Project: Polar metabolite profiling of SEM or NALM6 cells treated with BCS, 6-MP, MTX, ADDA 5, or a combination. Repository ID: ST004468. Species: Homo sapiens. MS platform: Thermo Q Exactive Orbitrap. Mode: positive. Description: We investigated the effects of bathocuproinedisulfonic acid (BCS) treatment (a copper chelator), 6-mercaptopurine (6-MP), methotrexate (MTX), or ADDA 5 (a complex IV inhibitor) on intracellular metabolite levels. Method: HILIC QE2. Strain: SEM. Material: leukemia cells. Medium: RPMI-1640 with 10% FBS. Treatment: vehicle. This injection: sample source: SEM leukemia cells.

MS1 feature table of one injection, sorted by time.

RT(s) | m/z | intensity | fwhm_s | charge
491 | 246.097 | 1.8e5 | 54 | -
491 | 163.133 | 1.8e5 | 103 | -
491 | 395.101 | 1.7e5 | 16 | -
492 | 216.050 | 7.5e5 | 13 | -
492 | 279.118 | 4.1e5 | 23 | -
492 | 168.042 | 2.7e5 | 12 | -
492 | 344.090 | 2.2e5 | 7 | -
492 | 140.071 | 2.0e5 | 22 | -
492 | 359.127 | 1.9e5 | 34 | -
492 | 301.066 | 1.9e5 | 32 | -
492 | 424.108 | 1.8e5 | 32 | -
494 | 230.066 | 1.2e6 | 32 | -
494 | 204.087 | 1.2e6 | 62 | -
494 | 149.035 | 1.1e6 | 13 | -
494 | 109.040 | 8.7e5 | 13 | -
494 | 295.113 | 7.9e5 | 26 | -
494 | 204.064 | 6.2e5 | 15 | -
494 | 186.053 | 4.9e5 | 15 | -
494 | 243.047 | 4.2e5 | 15 | -
494 | 138.032 | 2.2e5 | 9 | -
494 | 224.066 | 2.1e5 | 15 | -
494 | 221.065 | 2.0e5 | 10 | -
495 | 276.195 | 1.0e6 | 104 | -
495 | 169.061 | 7.5e5 | 16 | -
495 | 151.050 | 5.8e5 | 13 | -
495 | 332.108 | 4.3e5 | 20 | -
495 | 272.095 | 2.4e5 | 15 | -
495 | 254.077 | 1.7e5 | 15 | -
495 | 347.089 | 1.6e5 | 7 | -
495 | 251.124 | 1.6e5 | 9 | -
495 | 173.044 | 1.5e5 | 10 | -
496 | 160.061 | 9.1e5 | 15 | -
496 | 269.076 | 8.2e5 | 22 | -
496 | 173.021 | 5.2e5 | 10 | -
496 | 306.014 | 3.1e5 | 9 | -
496 | 236.150 | 2.7e5 | 9 | -
496 | 334.113 | 2.7e5 | 56 | -
496 | 248.124 | 1.8e5 | 41 | -
498 | 438.100 | 8.6e5 | 12 | -
498 | 171.040 | 6.0e5 | 64 | -
498 | 300.994 | 5.2e5 | 10 | -
498 | 180.087 | 4.9e5 | 12 | -
498 | 262.103 | 4.7e5 | 25 | -
498 | 280.102 | 4.3e5 | 57 | -
498 | 373.124 | 4.2e5 | 23 | -
498 | 98.984 | 3.5e5 | 12 | -
498 | 227.102 | 3.1e5 | 37 | -
498 | 318.092 | 3.1e5 | 10 | -
498 | 88.039 | 2.3e5 | 13 | -
498 | 364.123 | 2.3e5 | 79 | -
498 | 322.008 | 1.7e5 | 6 | -
498 | 395.054 | 1.7e5 | 6 | -
498 | 242.077 | 1.6e5 | 15 | -
499 | 199.072 | 1.1e6 | 12 | -
499 | 127.050 | 8.0e5 | 18 | -
499 | 227.066 | 7.1e5 | 50 | -
499 | 305.001 | 6.9e5 | 12 | -
499 | 181.061 | 4.8e5 | 18 | -
499 | 223.092 | 4.6e5 | 26 | -
499 | 112.039 | 3.8e5 | 63 | -
499 | 150.066 | 3.3e5 | 9 | -
499 | 238.082 | 2.6e5 | 50 | -
499 | 125.035 | 2.6e5 | 10 | -
499 | 361.087 | 2.1e5 | 19 | -
499 | 442.091 | 1.9e5 | 9 | -
499 | 542.108 | 1.8e5 | 7 | -
499 | 123.100 | 1.3e5 | 16 | -
501 | 190.071 | 1.1e6 | 26 | -
501 | 143.045 | 9.1e5 | 12 | -
501 | 301.102 | 4.3e5 | 42 | -
501 | 303.049 | 4.0e5 | 10 | -
501 | 177.051 | 4.0e5 | 10 | -
501 | 380.118 | 3.4e5 | 26 | -
501 | 472.110 | 3.3e5 | 9 | -
501 | 240.098 | 2.4e5 | 54 | -
501 | 407.129 | 2.4e5 | 53 | -
501 | 231.050 | 2.1e5 | 7 | -
501 | 163.071 | 2.1e5 | 26 | -
501 | 399.087 | 2.0e5 | 12 | -
501 | 197.092 | 1.9e5 | 63 | -
501 | 331.044 | 1.9e5 | 10 | -
501 | 260.124 | 1.6e5 | 7 | -
501 | 306.118 | 1.5e5 | 29 | -
502 | 315.081 | 7.4e5 | 48 | -
502 | 666.132 | 5.9e5 | 12 | -
502 | 320.097 | 3.8e5 | 34 | -
502 | 408.133 | 2.9e5 | 20 | -
502 | 298.094 | 2.9e5 | 9 | -
502 | 572.117 | 2.7e5 | 39 | -
502 | 285.094 | 2.3e5 | 88 | -
502 | 337.076 | 1.7e5 | 13 | -
502 | 431.112 | 1.5e5 | 12 | -
504 | 216.087 | 1.1e6 | 70 | -
504 | 463.118 | 6.3e5 | 15 | -
504 | 192.058 | 3.9e5 | 16 | -
504 | 260.113 | 2.3e5 | 13 | -
504 | 311.087 | 1.4e5 | 15 | -
505 | 319.124 | 1.1e6 | 15 | -
505 | 305.098 | 1.1e6 | 82 | -
505 | 410.082 | 1.0e6 | 16 | 1
